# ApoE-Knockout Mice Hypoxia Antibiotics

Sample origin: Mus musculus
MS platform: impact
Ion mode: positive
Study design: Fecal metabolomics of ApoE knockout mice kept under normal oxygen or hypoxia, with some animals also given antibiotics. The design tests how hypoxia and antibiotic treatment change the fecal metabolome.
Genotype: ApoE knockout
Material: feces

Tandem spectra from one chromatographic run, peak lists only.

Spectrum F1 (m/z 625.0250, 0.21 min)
[623.0308, 372] | [622.0281, 999] | [558.0156, 60] | [541.0086, 54] | [540.0050, 171] | [477.9891, 80] | [475.9931, 45] | [455.9870, 42] | [415.9723, 33] | [413.9775, 33] | [393.9704, 49] | [351.9630, 21] | [331.9540, 23] | [289.9435, 26]

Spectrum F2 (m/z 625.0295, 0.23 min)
[623.0312, 435] | [622.0274, 999] | [558.0154, 79] | [541.0086, 75] | [540.0049, 183] | [478.9874, 33] | [477.9898, 104] | [475.9935, 42] | [455.9882, 71] | [415.9729, 43] | [413.9756, 38] | [393.9694, 62] | [331.9547, 46] | [289.9440, 43]

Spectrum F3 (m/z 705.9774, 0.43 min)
[705.9799, 963] | [689.9963, 264] | [687.9999, 122] | [686.0234, 136] | [685.9686, 182] | [670.9926, 152] | [667.9940, 155] | [665.9694, 171] | [649.9737, 125] | [602.0258, 999] | [582.0139, 204] | [551.9474, 125] | [540.0068, 231] | [518.0005, 199]

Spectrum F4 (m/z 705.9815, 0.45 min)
[705.9802, 669] | [690.0010, 226] | [688.0005, 90] | [685.9846, 92] | [670.0247, 109] | [669.9844, 100] | [649.9979, 86] | [603.0276, 92] | [602.0219, 999] | [588.1096, 84] | [582.0193, 247] | [448.4153, 82] | [203.8144, 84] | [84.9596, 163]

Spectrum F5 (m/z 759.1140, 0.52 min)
[739.8514, 53] | [715.9308, 51] | [623.0309, 198] | [622.0283, 999] | [558.8408, 60] | [541.0120, 53] | [540.0002, 65] | [504.9855, 50] | [477.9876, 71] | [413.9805, 66] | [159.0315, 54] | [138.0915, 160] | [136.0644, 87] | [121.0657, 559]

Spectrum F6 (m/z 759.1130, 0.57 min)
[695.9737, 68] | [623.0357, 181] | [622.0280, 999] | [621.9044, 70] | [602.0019, 66] | [517.7925, 72] | [482.0101, 68] | [457.9914, 77] | [355.3940, 70] | [242.1038, 81] | [190.0779, 66] | [138.0894, 66] | [136.0626, 195] | [121.0658, 487]

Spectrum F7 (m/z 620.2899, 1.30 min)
[558.0171, 345] | [541.0082, 105] | [540.0055, 999] | [477.9900, 365] | [475.9942, 248] | [457.9846, 62] | [455.9871, 217] | [415.9722, 143] | [413.9769, 158] | [393.9698, 228] | [351.9612, 92] | [331.9541, 149] | [290.9290, 66] | [289.9442, 72]

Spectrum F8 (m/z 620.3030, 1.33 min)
[558.0157, 275] | [541.0089, 89] | [540.0057, 999] | [477.9908, 350] | [475.9919, 216] | [455.9883, 193] | [415.9719, 97] | [413.9768, 170] | [395.9676, 53] | [393.9709, 239] | [351.9595, 83] | [331.9539, 124] | [291.9391, 49] | [289.9420, 56]

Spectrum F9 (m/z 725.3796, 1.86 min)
[475.2712, 294] | [419.2510, 540] | [397.2071, 254] | [358.1968, 314] | [302.1721, 188] | [271.1656, 829] | [243.1710, 889] | [239.1404, 240] | [229.1283, 186] | [215.1413, 589] | [211.1459, 186] | [205.1187, 999] | [187.1442, 862] | [187.1134, 182]

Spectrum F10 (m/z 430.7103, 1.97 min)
[329.1062, 132] | [284.0854, 59] | [283.1039, 70] | [257.1628, 59] | [256.0919, 63] | [254.0768, 73] | [204.0838, 195] | [203.0824, 999] | [175.1196, 72] | [173.1252, 67] | [159.0869, 63] | [158.0837, 72] | [157.0771, 399] | [130.0650, 105]

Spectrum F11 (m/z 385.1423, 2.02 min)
[303.1691, 63] | [181.1056, 120] | [180.1028, 999] | [138.0900, 31] | [125.0799, 22] | [124.0753, 150]

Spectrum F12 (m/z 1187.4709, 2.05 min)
[1029.5717, 192] | [516.2958, 146] | [515.2866, 136] | [514.2820, 434] | [499.2896, 164] | [498.2868, 590] | [496.2717, 296] | [481.2790, 160] | [480.2762, 870] | [479.2647, 195] | [478.2615, 636] | [463.2697, 263] | [462.2664, 999] | [460.2504, 277]

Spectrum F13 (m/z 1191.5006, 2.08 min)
[1111.5447, 83] | [1032.5907, 73] | [1031.5863, 117] | [1014.5770, 75] | [1013.5759, 124] | [516.2980, 132] | [499.2909, 172] | [498.2879, 595] | [481.2801, 211] | [480.2774, 652] | [464.2671, 62] | [463.2701, 286] | [462.2669, 999] | [337.2528, 92]

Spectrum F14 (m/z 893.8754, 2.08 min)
[516.2981, 66] | [499.2887, 78] | [498.2869, 269] | [482.2751, 52] | [481.2798, 126] | [480.2769, 425] | [478.2606, 38] | [464.2672, 113] | [463.2707, 292] | [462.2667, 999] | [338.2574, 60] | [337.2524, 204] | [319.2408, 50] | [126.0220, 37]

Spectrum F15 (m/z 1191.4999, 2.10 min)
[1111.5454, 72] | [1032.5903, 86] | [1031.5861, 135] | [1014.5818, 78] | [1013.5756, 131] | [516.2973, 144] | [499.2910, 175] | [498.2879, 690] | [481.2793, 208] | [480.2772, 810] | [464.2701, 90] | [463.2702, 345] | [462.2667, 999] | [337.2523, 144]

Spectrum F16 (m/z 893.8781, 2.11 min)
[516.2973, 40] | [500.2917, 35] | [499.2889, 76] | [498.2870, 289] | [481.2791, 142] | [480.2767, 408] | [478.2603, 40] | [464.2686, 74] | [463.2682, 313] | [462.2663, 999] | [338.2541, 73] | [337.2521, 205] | [319.2417, 56] | [126.0214, 43]

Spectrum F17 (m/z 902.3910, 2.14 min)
[538.2796, 105] | [520.2689, 158] | [516.2949, 209] | [500.2823, 88] | [499.2884, 148] | [498.2865, 472] | [484.2485, 85] | [481.2776, 261] | [480.2760, 716] | [464.2661, 108] | [463.2708, 411] | [462.2668, 999] | [338.2524, 112] | [337.2518, 175]

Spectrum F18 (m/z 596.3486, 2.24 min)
[594.3332, 155] | [593.3294, 151] | [471.2668, 89] | [470.2627, 273] | [469.2541, 124] | [468.2475, 128] | [463.2701, 63] | [462.2659, 219] | [346.1803, 110] | [345.1767, 549] | [344.1720, 999] | [343.1651, 433] | [337.2516, 114] | [126.0227, 59]

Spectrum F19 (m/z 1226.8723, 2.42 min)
[818.5823, 31] | [817.5795, 55] | [409.2939, 34] | [392.2872, 38] | [391.2840, 165] | [375.2797, 32] | [374.2775, 248] | [373.2745, 999] | [373.2416, 32] | [357.2697, 20] | [356.2667, 156] | [355.2641, 682] | [337.2527, 45]

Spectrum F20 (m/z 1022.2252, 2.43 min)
[817.5775, 29] | [409.2935, 26] | [392.2874, 40] | [391.2837, 135] | [375.2796, 32] | [374.2768, 217] | [373.2738, 999] | [357.2684, 27] | [356.2662, 203] | [355.2634, 859] | [338.2554, 22] | [337.2528, 78] | [159.1171, 24]

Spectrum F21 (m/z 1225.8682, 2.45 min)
[818.5818, 20] | [817.5785, 41] | [392.2870, 34] | [391.2841, 135] | [375.2796, 23] | [374.2772, 221] | [373.2746, 999] | [356.2663, 107] | [355.2639, 520] | [337.2523, 40]

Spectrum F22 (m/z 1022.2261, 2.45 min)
[817.5793, 34] | [392.2842, 39] | [391.2839, 131] | [375.2799, 40] | [374.2766, 252] | [373.2737, 999] | [357.2685, 32] | [356.2667, 204] | [355.2630, 822] | [343.2637, 25] | [338.2542, 27] | [337.2516, 98] | [319.2430, 26] | [159.1170, 47]

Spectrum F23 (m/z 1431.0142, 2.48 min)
[819.5858, 54] | [818.5844, 115] | [817.5778, 231] | [815.5588, 43] | [408.2813, 63] | [407.2794, 194] | [392.2872, 137] | [391.2838, 509] | [389.2661, 78] | [374.2769, 253] | [373.2736, 999] | [371.2571, 77] | [356.2657, 141] | [355.2628, 479]

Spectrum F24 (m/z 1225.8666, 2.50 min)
[818.5825, 57] | [817.5792, 103] | [407.2787, 59] | [393.2880, 25] | [392.2875, 174] | [391.2845, 774] | [389.2681, 41] | [375.2792, 34] | [374.2769, 241] | [373.2742, 999] | [371.2585, 59] | [356.2664, 129] | [355.2639, 541] | [337.2531, 60]

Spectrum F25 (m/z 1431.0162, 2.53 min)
[818.5875, 59] | [817.5814, 212] | [407.2789, 63] | [393.2896, 52] | [392.2867, 255] | [391.2835, 608] | [375.2780, 54] | [374.2755, 285] | [373.2740, 999] | [356.2682, 124] | [355.2638, 403] | [337.2557, 58] | [181.1236, 55] | [159.1162, 54]

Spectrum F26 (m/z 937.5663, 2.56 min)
[431.3144, 58] | [416.3185, 45] | [415.3191, 262] | [414.3081, 247] | [413.3042, 999] | [398.3144, 51] | [397.3101, 192] | [396.2953, 58] | [395.2934, 179] | [374.2748, 60] | [373.2739, 276] | [356.2651, 59] | [355.2635, 268] | [337.2527, 49]

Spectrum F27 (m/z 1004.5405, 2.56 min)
[499.2917, 107] | [498.2864, 293] | [482.2875, 46] | [481.2820, 146] | [480.2782, 467] | [478.2619, 88] | [464.2748, 86] | [463.2690, 258] | [462.2669, 999] | [416.3227, 43] | [338.2557, 57] | [337.2505, 152] | [299.1369, 42] | [126.0240, 46]

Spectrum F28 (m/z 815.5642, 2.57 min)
[391.2823, 87] | [389.2684, 208] | [374.2764, 126] | [373.2735, 607] | [372.2608, 78] | [371.2579, 303] | [356.2663, 209] | [355.2637, 999] | [354.2509, 94] | [353.2476, 335] | [343.2630, 92] | [337.2527, 125] | [335.2372, 135] | [159.1176, 87]

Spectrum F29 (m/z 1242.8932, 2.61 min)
[819.5852, 29] | [818.5848, 100] | [817.5804, 184] | [799.5696, 39] | [431.2767, 109] | [429.2611, 32] | [427.3246, 80] | [426.3214, 290] | [391.2849, 112] | [375.2794, 32] | [374.2774, 245] | [373.2744, 999] | [356.2671, 32] | [355.2636, 87]

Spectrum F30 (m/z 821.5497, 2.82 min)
[449.2883, 42] | [433.2679, 41] | [432.2804, 79] | [431.2788, 311] | [430.2664, 92] | [429.2607, 436] | [415.2775, 175] | [414.2690, 392] | [413.2639, 999] | [411.2537, 58] | [374.2733, 86] | [373.2726, 109] | [356.2693, 51] | [355.2625, 98]

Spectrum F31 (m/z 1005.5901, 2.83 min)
[618.3369, 189] | [617.3286, 468] | [616.3185, 456] | [615.3147, 999] | [504.2779, 103] | [498.2922, 149] | [480.2752, 157] | [464.2760, 150] | [462.2629, 376] | [367.1587, 88] | [326.1551, 93] | [325.1508, 429] | [314.1549, 159] | [313.1519, 506]

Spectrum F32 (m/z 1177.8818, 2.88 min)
[376.2916, 57] | [375.2881, 170] | [359.2836, 34] | [358.2820, 246] | [357.2785, 999] | [339.2668, 70]

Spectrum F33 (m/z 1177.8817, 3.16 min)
[786.5940, 66] | [785.5906, 131] | [376.2930, 44] | [375.2896, 195] | [359.2855, 25] | [358.2825, 217] | [357.2802, 999] | [357.2470, 35] | [339.2685, 36]

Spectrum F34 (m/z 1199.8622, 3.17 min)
[809.5770, 21] | [808.5742, 71] | [807.5710, 125] | [434.2955, 39] | [433.2932, 142] | [417.2884, 36] | [416.2855, 230] | [415.2826, 999] | [414.2693, 28] | [413.2658, 115]

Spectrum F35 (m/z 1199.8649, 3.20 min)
[808.5751, 67] | [807.5722, 142] | [434.2953, 49] | [433.2925, 204] | [417.2871, 37] | [416.2856, 234] | [415.2827, 999] | [413.2651, 38]

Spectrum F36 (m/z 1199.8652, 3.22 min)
[809.5744, 22] | [808.5734, 76] | [807.5722, 159] | [434.2960, 48] | [433.2928, 204] | [417.2876, 27] | [416.2856, 223] | [415.2827, 999] | [414.2698, 33] | [413.2661, 113]

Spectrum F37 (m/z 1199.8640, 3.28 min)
[809.5757, 22] | [808.5755, 72] | [807.5715, 150] | [434.2967, 62] | [433.2925, 246] | [417.2881, 37] | [416.2849, 225] | [415.2820, 999] | [414.2702, 115] | [413.2666, 390]

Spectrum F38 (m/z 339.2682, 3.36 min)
[321.2617, 628] | [227.1891, 790] | [220.9474, 644] | [202.2161, 886] | [201.1703, 999] | [186.2217, 822] | [185.1310, 806] | [177.1331, 758] | [171.1185, 725] | [161.1357, 580] | [156.1019, 644] | [147.0850, 564] | [106.0773, 644] | [95.0865, 693]

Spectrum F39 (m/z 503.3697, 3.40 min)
[503.3698, 999] | [501.3541, 97] | [486.3537, 73] | [485.3575, 235] | [470.3568, 60] | [420.1621, 58] | [255.2192, 85] | [187.1595, 58] | [184.0780, 181] | [146.9838, 65] | [132.1054, 56] | [107.0845, 58] | [104.1092, 87] | [95.0887, 85]

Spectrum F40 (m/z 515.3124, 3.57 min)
[478.3322, 40] | [460.2517, 132] | [459.2473, 999] | [459.0886, 20] | [415.2215, 27] | [314.2800, 27] | [313.2735, 271] | [216.9798, 24] | [184.0745, 27] | [176.9895, 27] | [146.9825, 221] | [105.1121, 27] | [104.1075, 409] | [86.0971, 48]

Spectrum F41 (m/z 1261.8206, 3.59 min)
[1015.6603, 83] | [1014.6520, 240] | [1013.6510, 332] | [1011.6429, 56] | [1011.1472, 52] | [520.3278, 60] | [519.3241, 344] | [518.3198, 999] | [510.3568, 79] | [496.3350, 100] | [460.2512, 90] | [459.2482, 220] | [105.1110, 60] | [104.1064, 436]

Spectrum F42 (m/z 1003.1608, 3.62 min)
[992.6722, 93] | [991.6733, 118] | [519.3254, 308] | [518.3207, 863] | [498.3370, 53] | [497.3427, 296] | [496.3386, 999] | [478.3305, 77] | [460.2482, 112] | [459.2502, 287] | [185.0784, 62] | [184.0742, 474] | [105.1117, 66] | [104.1072, 428]

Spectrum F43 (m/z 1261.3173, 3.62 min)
[1015.6590, 76] | [1014.6586, 176] | [1013.6488, 267] | [1011.6428, 43] | [520.3256, 58] | [519.3246, 304] | [518.3201, 999] | [510.3551, 58] | [497.3421, 34] | [496.3418, 79] | [460.2515, 55] | [459.2489, 218] | [184.0737, 85] | [104.1066, 274]

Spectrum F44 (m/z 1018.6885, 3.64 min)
[1018.6870, 58] | [523.3575, 108] | [522.3539, 303] | [519.3231, 106] | [518.3189, 140] | [498.3480, 47] | [497.3419, 199] | [496.3391, 538] | [478.3257, 37] | [460.2504, 42] | [459.2445, 65] | [185.0781, 83] | [184.0744, 999] | [104.1076, 183]

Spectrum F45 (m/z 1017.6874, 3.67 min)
[1017.6838, 101] | [544.3369, 62] | [523.3611, 141] | [522.3558, 409] | [520.3312, 55] | [519.3236, 168] | [518.3201, 362] | [497.3416, 145] | [496.3400, 560] | [478.3326, 61] | [460.2523, 87] | [459.2477, 199] | [184.0744, 999] | [104.1079, 314]

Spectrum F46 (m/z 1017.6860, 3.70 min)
[1017.6895, 173] | [523.3572, 195] | [522.3537, 639] | [519.3249, 267] | [518.3204, 538] | [498.3448, 66] | [497.3403, 280] | [496.3381, 572] | [478.3252, 64] | [460.2488, 76] | [459.2444, 261] | [184.0739, 999] | [105.1102, 86] | [104.1065, 369]

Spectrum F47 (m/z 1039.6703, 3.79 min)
[1039.6697, 160] | [545.3372, 194] | [544.3365, 999] | [523.3597, 88] | [522.3530, 587] | [519.3257, 278] | [518.3200, 644] | [496.3399, 97] | [486.2620, 112] | [485.2629, 313] | [460.2570, 108] | [459.2490, 145] | [184.0746, 330] | [104.1077, 461]

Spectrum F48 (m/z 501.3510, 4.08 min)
[501.3534, 999] | [499.3469, 153] | [486.3468, 186] | [485.3615, 305] | [482.3430, 123] | [386.3508, 139] | [308.3052, 120] | [218.1608, 149] | [184.1428, 129] | [184.0725, 189] | [182.1190, 120] | [171.0798, 123] | [164.0123, 120] | [113.0975, 169]

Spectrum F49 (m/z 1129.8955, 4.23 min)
[360.2974, 244] | [359.2935, 999] | [342.2862, 32] | [341.2842, 130] | [323.2734, 62] | [249.1871, 45] | [245.2261, 72] | [223.1688, 51] | [209.1547, 57] | [195.1373, 55] | [191.1802, 37] | [169.1239, 39] | [163.1494, 42] | [149.1329, 45]

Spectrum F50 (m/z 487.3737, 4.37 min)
[487.3770, 999] | [485.3548, 204] | [447.2875, 138] | [445.2709, 138] | [431.1730, 99] | [384.0883, 99] | [205.0963, 212] | [199.1534, 177] | [188.0730, 629] | [159.0924, 306] | [146.0593, 144] | [139.0776, 94] | [103.0412, 105] | [93.0723, 94]

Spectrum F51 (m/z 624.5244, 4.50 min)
[622.0280, 999] | [558.0168, 79] | [541.0084, 21] | [540.0054, 151] | [477.9886, 52] | [475.9953, 52] | [455.9881, 38] | [415.9753, 26] | [413.9782, 50] | [393.9702, 49] | [331.9543, 24] | [324.2587, 189] | [323.2558, 777] | [289.9445, 25]

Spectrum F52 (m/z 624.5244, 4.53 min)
[622.0289, 999] | [558.0142, 47] | [540.0058, 161] | [477.9898, 66] | [475.9956, 37] | [455.9881, 36] | [413.9770, 23] | [393.9706, 38] | [331.9558, 24] | [324.2578, 37] | [323.2556, 120]

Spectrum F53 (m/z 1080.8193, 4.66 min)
[784.5313, 80] | [783.5708, 126] | [782.5598, 462] | [782.4885, 72] | [781.5524, 470] | [780.5472, 999] | [723.4854, 134] | [722.4761, 349] | [721.4777, 394] | [598.4844, 163] | [597.4831, 300] | [575.4977, 134] | [146.9827, 479] | [86.0958, 79]

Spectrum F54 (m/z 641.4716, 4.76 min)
[542.2531, 77] | [346.2750, 53] | [345.2331, 111] | [344.2326, 174] | [343.2225, 999] | [343.1379, 70] | [321.2319, 72] | [314.0791, 53] | [207.0940, 47] | [187.1027, 47] | [179.1146, 55] | [175.1223, 53] | [165.0892, 72] | [93.1280, 51]

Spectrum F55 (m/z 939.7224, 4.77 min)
[780.5331, 73] | [597.4573, 78] | [543.2729, 71] | [487.2816, 69] | [434.3338, 71] | [431.1978, 69] | [388.0911, 73] | [344.2217, 466] | [343.2213, 999] | [305.9808, 110] | [283.2818, 78] | [229.1446, 69] | [215.1870, 76] | [204.0903, 69]

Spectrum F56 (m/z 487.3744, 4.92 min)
[487.3727, 999] | [485.3538, 116] | [343.2224, 41] | [321.2426, 40] | [295.1991, 38] | [295.1204, 41] | [274.0838, 39] | [213.0541, 44] | [198.0589, 41] | [197.0791, 62] | [165.0880, 44] | [146.0630, 71] | [137.1003, 37] | [124.9985, 40]

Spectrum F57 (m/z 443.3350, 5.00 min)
[443.3340, 999] | [441.4493, 73] | [340.3243, 141] | [305.2045, 79] | [300.2914, 83] | [283.2608, 114] | [216.0935, 73] | [175.1249, 87] | [149.0954, 168] | [145.1019, 83] | [126.0985, 83] | [123.1176, 70] | [116.0217, 68] | [79.0563, 91]

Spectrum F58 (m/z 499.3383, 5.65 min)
[499.3378, 999] | [496.3398, 95] | [303.8839, 53] | [270.2523, 53] | [256.1160, 55] | [252.2598, 56] | [235.1153, 62] | [211.0791, 65] | [187.0866, 58] | [187.0581, 55] | [185.0978, 72] | [184.0750, 221] | [104.1078, 60] | [86.0996, 65]

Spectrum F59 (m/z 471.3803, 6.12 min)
[471.3783, 999] | [469.3633, 54] | [469.3294, 60] | [369.3634, 61] | [368.3496, 58] | [345.2607, 73] | [321.3284, 83] | [311.2832, 60] | [233.0043, 70] | [192.1429, 56] | [155.0094, 53] | [133.1008, 53] | [109.1033, 54] | [93.9987, 54]

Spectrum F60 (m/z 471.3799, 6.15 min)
[471.3792, 999] | [469.3670, 68] | [468.4409, 59] | [324.1277, 44] | [321.1927, 66] | [312.3008, 66] | [311.2896, 77] | [298.1387, 72] | [213.1675, 72] | [178.1236, 72] | [175.1488, 68] | [142.0668, 68] | [111.0862, 66] | [95.0927, 79]

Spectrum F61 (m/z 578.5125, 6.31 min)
[578.5090, 999] | [576.5056, 164] | [499.2565, 87] | [267.1781, 110] | [184.0770, 174] | [177.1109, 60] | [148.1255, 75]

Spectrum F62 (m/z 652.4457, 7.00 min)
[436.3015, 305] | [435.2997, 999] | [282.2795, 136] | [278.2849, 86] | [266.2772, 80] | [265.2733, 108] | [264.2710, 548] | [264.2366, 60] | [252.2685, 76] | [236.2374, 80] | [219.1566, 244] | [218.1544, 871] | [184.0741, 109] | [93.0717, 106]

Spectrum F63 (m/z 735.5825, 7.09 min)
[572.5217, 156] | [556.5125, 65] | [555.5162, 169] | [554.5137, 425] | [537.5008, 60] | [536.4999, 112] | [300.2924, 118] | [282.2810, 442] | [272.2629, 114] | [270.2805, 54] | [265.2672, 75] | [264.2660, 134] | [185.0754, 106] | [184.0735, 999]

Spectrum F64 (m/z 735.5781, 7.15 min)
[572.5169, 122] | [556.5063, 75] | [555.5208, 125] | [554.5139, 224] | [536.4957, 65] | [300.2885, 65] | [283.2860, 72] | [282.2798, 312] | [265.2553, 102] | [264.2706, 113] | [252.2682, 68] | [218.1525, 78] | [185.0768, 107] | [184.0746, 999]

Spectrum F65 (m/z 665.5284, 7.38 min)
[665.5320, 999] | [603.4701, 108] | [584.5762, 99] | [524.4681, 120] | [523.4702, 313] | [353.2659, 87] | [268.2784, 94] | [250.2562, 99] | [226.2243, 91] | [225.2269, 125] | [193.0274, 108] | [149.1382, 87] | [149.0847, 91] | [86.0995, 99]

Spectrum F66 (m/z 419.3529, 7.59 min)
[360.1409, 68] | [251.0914, 93] | [196.0827, 75] | [154.0587, 175] | [153.0553, 999] | [141.0561, 104] | [125.0620, 50] | [113.0003, 79] | [111.0405, 59] | [106.0632, 86] | [101.0478, 100]
